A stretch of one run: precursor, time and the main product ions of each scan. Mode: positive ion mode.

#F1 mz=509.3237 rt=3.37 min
[[85.064, 0.017];[101.063, 0.020];[105.048, 0.018];[131.074, 0.016];[163.090, 0.017];[165.094, 0.016];[187.115, 0.017];[203.143, 0.016];[206.199, 0.018];[220.178, 0.018];[233.158, 0.031];[283.126, 0.025];[354.195, 0.018];[375.745, 0.016];[390.252, 0.018];[478.233, 0.019];[490.315, 0.020];[509.326, 1.000]]

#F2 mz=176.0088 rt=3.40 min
[[74.974, 0.054];[77.000, 0.078];[77.962, 0.053];[77.988, 0.073];[78.985, 0.040];[85.899, 0.047];[86.003, 0.534];[86.992, 0.083];[95.009, 1.000];[95.998, 0.112];[99.006, 0.056];[103.885, 0.051];[104.014, 0.731];[107.005, 0.129];[112.009, 0.041];[116.005, 0.438];[125.011, 0.152];[146.011, 0.188]]

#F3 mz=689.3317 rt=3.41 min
[[117.069, 0.031];[119.088, 0.029];[139.038, 0.075];[139.074, 0.034];[147.080, 0.213];[165.091, 0.161];[175.078, 0.053];[176.088, 0.025];[179.106, 0.044];[207.102, 1.000];[208.109, 0.282];[231.101, 0.034];[299.168, 0.030];[327.160, 0.416];[328.161, 0.039];[345.170, 0.181];[346.175, 0.033];[373.745, 0.040]]

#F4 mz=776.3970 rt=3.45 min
[[107.083, 0.259];[119.085, 0.916];[135.081, 0.879];[147.083, 0.163];[165.091, 0.099];[175.074, 0.088];[207.101, 1.000];[208.105, 0.173];[281.139, 0.173];[299.175, 0.112];[327.165, 0.495];[328.159, 0.083];[345.169, 0.223];[362.221, 0.131];[415.215, 0.676];[416.230, 0.142];[437.197, 0.083];[438.193, 0.084]]

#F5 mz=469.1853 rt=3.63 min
[[121.063, 0.036];[131.048, 0.128];[133.064, 0.028];[159.054, 0.088];[161.060, 0.998];[162.062, 0.107];[163.037, 0.033];[165.053, 0.128];[177.091, 0.041];[205.121, 0.043];[217.085, 0.111];[219.063, 0.062];[237.112, 0.063];[245.083, 0.063];[393.134, 1.000];[394.137, 0.199];[451.176, 0.049];[469.182, 0.073]]

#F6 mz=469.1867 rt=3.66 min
[[121.063, 0.103];[131.048, 0.109];[149.058, 0.120];[161.060, 0.929];[162.063, 0.094];[165.055, 0.204];[177.052, 0.125];[205.116, 0.124];[217.085, 0.192];[219.064, 0.119];[219.102, 0.119];[237.114, 0.126];[343.077, 0.141];[391.117, 0.089];[393.136, 1.000];[394.140, 0.158];[451.175, 0.252];[469.191, 0.143]]

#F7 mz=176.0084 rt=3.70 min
[[76.999, 0.093];[77.984, 0.040];[86.004, 0.445];[88.110, 0.018];[95.009, 1.000];[95.998, 0.097];[104.015, 0.524];[104.105, 0.036];[105.015, 0.049];[107.000, 0.044];[116.006, 0.315];[117.004, 0.035];[118.955, 0.034];[125.012, 0.161];[146.007, 0.056]]

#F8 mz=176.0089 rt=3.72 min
[[71.880, 0.025];[79.024, 0.040];[86.003, 0.498];[86.996, 0.152];[94.989, 0.048];[95.010, 1.000];[95.998, 0.080];[97.002, 0.029];[104.014, 0.547];[104.068, 0.018];[107.004, 0.049];[108.010, 0.034];[108.993, 0.046];[116.005, 0.269];[125.011, 0.241];[146.008, 0.039]]

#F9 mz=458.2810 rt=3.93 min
[[105.044, 0.011];[105.067, 0.015];[133.091, 0.018];[141.144, 0.013];[145.057, 0.016];[157.102, 0.012];[165.115, 0.014];[177.096, 0.019];[188.999, 0.017];[192.062, 0.013];[223.100, 0.022];[276.056, 0.027];[303.205, 0.014];[313.172, 0.012];[316.064, 0.010];[380.173, 0.019];[458.281, 1.000]]

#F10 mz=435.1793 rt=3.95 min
[[119.049, 0.042];[173.093, 0.065];[201.053, 0.055];[203.033, 0.073];[203.111, 0.076];[205.122, 0.171];[218.060, 0.086];[221.049, 0.051];[230.050, 0.063];[245.053, 0.059];[245.080, 0.094];[313.071, 0.056];[351.089, 0.058];[367.117, 0.903];[368.121, 0.140];[405.134, 0.074];[407.186, 0.051];[435.182, 1.000]]

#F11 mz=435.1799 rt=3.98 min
[[149.056, 0.032];[203.033, 0.056];[203.105, 0.097];[205.121, 0.182];[313.069, 0.065];[321.078, 0.031];[325.065, 0.028];[337.067, 0.059];[349.099, 0.026];[351.089, 0.045];[352.088, 0.042];[367.116, 0.784];[368.117, 0.147];[379.119, 0.040];[393.134, 0.028];[405.133, 0.039];[407.194, 0.027];[435.180, 1.000]]

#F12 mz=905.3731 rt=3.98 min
[[203.106, 0.021];[205.121, 0.031];[217.083, 0.076];[221.114, 0.063];[233.079, 0.053];[261.074, 0.291];[262.076, 0.033];[313.065, 0.022];[367.116, 0.306];[368.116, 0.062];[393.136, 0.032];[407.184, 0.046];[408.189, 0.021];[435.178, 1.000];[436.183, 0.199];[437.188, 0.026];[453.189, 0.319];[454.190, 0.059]]

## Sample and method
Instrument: Maxis II HD Bruker q-TOF
Study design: A spectral library of natural product standards from the NIH NGC collection, analysed by untargeted LC-MS/MS in positive ionization mode. Each run is a pooled well of pure compounds from a 96-well plate, so there are no experimental groups to compare.
Run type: standard
Study: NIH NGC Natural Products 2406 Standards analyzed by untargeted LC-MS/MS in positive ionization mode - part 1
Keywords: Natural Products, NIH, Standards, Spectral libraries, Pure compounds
